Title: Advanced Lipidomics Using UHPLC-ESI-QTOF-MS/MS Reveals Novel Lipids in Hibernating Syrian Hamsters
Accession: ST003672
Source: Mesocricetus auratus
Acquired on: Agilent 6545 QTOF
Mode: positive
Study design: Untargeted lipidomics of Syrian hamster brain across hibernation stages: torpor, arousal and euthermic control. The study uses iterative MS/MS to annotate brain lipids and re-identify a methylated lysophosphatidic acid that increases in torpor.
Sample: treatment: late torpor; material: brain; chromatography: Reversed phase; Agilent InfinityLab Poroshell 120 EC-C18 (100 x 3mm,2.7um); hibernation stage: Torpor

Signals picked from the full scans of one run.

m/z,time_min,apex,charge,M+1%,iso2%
764.677,12.92,9.4e2,-,-,-
946.770,12.92,9.1e2,1,69,-
190.126,12.92,8.8e2,-,-,-
847.662,12.92,8.2e2,-,-,-
863.638,12.92,6.8e2,-,-,-
329.020,12.92,6.4e2,-,-,-
443.011,12.92,5.7e2,-,-,-
477.368,12.92,5.2e2,-,-,-
805.702,12.94,2.3e3,1,54,-
893.792,12.94,1.8e3,-,-,-
765.679,12.94,8.0e2,-,-,-
154.141,12.94,7.6e2,-,-,-
958.826,12.94,6.7e2,-,-,-
810.732,12.94,5.3e2,-,-,-
666.658,12.95,3.3e3,-,-,-
858.733,12.95,6.5e2,-,-,-
813.011,12.95,5.4e2,-,-,-
738.743,12.97,2.1e3,1,63,-
831.717,12.97,1.6e3,1,73,-
962.910,12.97,1.6e3,1,81,-
790.692,12.97,7.1e2,-,-,-
297.986,12.97,6.0e2,-,-,-
481.025,12.97,5.8e2,-,-,-
162.112,12.97,5.3e2,-,-,-
822.765,12.97,5.2e2,-,-,-
229.002,12.97,5.1e2,-,-,-
782.770,12.99,1.7e3,1,61,-
371.162,12.99,1.6e3,-,-,-
724.719,12.99,1.4e3,1,46,-
578.987,12.99,1.4e3,-,-,-
691.564,12.99,1.3e3,1,51,-
425.398,12.99,9.3e2,-,-,-
226.988,12.99,9.2e2,-,-,-
227.001,12.99,9.1e2,-,-,-
931.807,12.99,5.8e2,-,-,-
670.633,13.00,2.5e3,1,43,-
675.589,13.00,2.5e3,1,52,-
481.462,13.00,1.4e3,-,-,-
957.822,13.00,9.2e2,-,-,-
746.699,13.00,9.0e2,-,-,-
752.676,13.00,8.4e2,-,-,-
653.613,13.00,8.3e2,-,-,-
199.186,13.00,7.8e2,-,-,-
436.384,13.00,7.0e2,-,-,-
909.818,13.00,6.7e2,-,-,-
192.138,13.00,6.6e2,-,-,-
629.503,13.00,6.0e2,-,-,-
625.627,13.00,5.2e2,-,-,-
767.690,13.02,1.6e3,-,-,-
876.861,13.02,1.2e3,-,-,-
603.533,13.02,1.1e3,-,-,-
110.084,13.02,9.9e2,-,-,-
621.619,13.02,6.8e2,-,-,-
242.974,13.02,6.6e2,-,-,-
964.918,13.02,6.1e2,-,-,-
485.442,13.02,4.8e2,-,-,-
790.589,13.02,4.6e2,-,-,-
639.001,13.02,4.6e2,-,-,-
679.670,13.04,2.9e3,-,-,-
129.110,13.04,6.8e2,-,-,-
371.228,13.04,6.2e2,-,-,-
528.410,13.04,5.0e2,-,-,-
705.015,13.04,4.5e2,-,-,-
793.706,13.05,1.6e3,-,-,-
935.779,13.05,1.6e3,1,73,-
1041.828,13.05,1.0e3,1,64,-
852.771,13.05,8.1e2,-,-,-
907.807,13.07,1.7e3,1,72,-
923.765,13.07,7.3e2,-,-,-
409.003,13.07,6.6e2,-,-,-
122.096,13.07,6.3e2,-,-,-
215.983,13.07,5.9e2,-,-,-
1006.956,13.07,5.7e2,-,-,-
365.105,13.07,4.5e2,-,-,-
819.718,13.09,2.4e3,1,57,-
680.676,13.09,1.6e3,1,44,-
856.724,13.09,1.3e3,1,83,-
778.692,13.09,1.1e3,-,-,-
877.653,13.09,7.3e2,1,81,-
921.824,13.09,6.8e2,-,-,-
309.228,13.10,7.1e2,-,-,-
355.033,13.10,6.7e2,-,-,-
226.991,13.12,1.1e3,-,-,-
351.194,13.12,6.8e2,-,-,-
742.992,13.12,6.8e2,-,-,-
498.401,13.12,6.8e2,-,-,-
136.112,13.12,6.0e2,-,-,-
783.646,13.12,6.0e2,-,-,-
804.707,13.12,5.7e2,-,-,-
484.384,13.12,5.4e2,-,-,-
845.734,13.14,1.9e3,1,61,-
948.785,13.14,1.3e3,1,77,-
681.650,13.14,1.2e3,1,48,-
954.745,13.14,6.3e2,-,-,-
453.166,13.14,5.4e2,-,-,-
449.034,13.14,5.1e2,-,-,-
268.299,13.14,4.8e2,-,-,-
1498.407,13.15,3.5e3,-,-,-
963.796,13.15,1.6e3,1,52,-
752.759,13.15,1.4e3,-,-,-
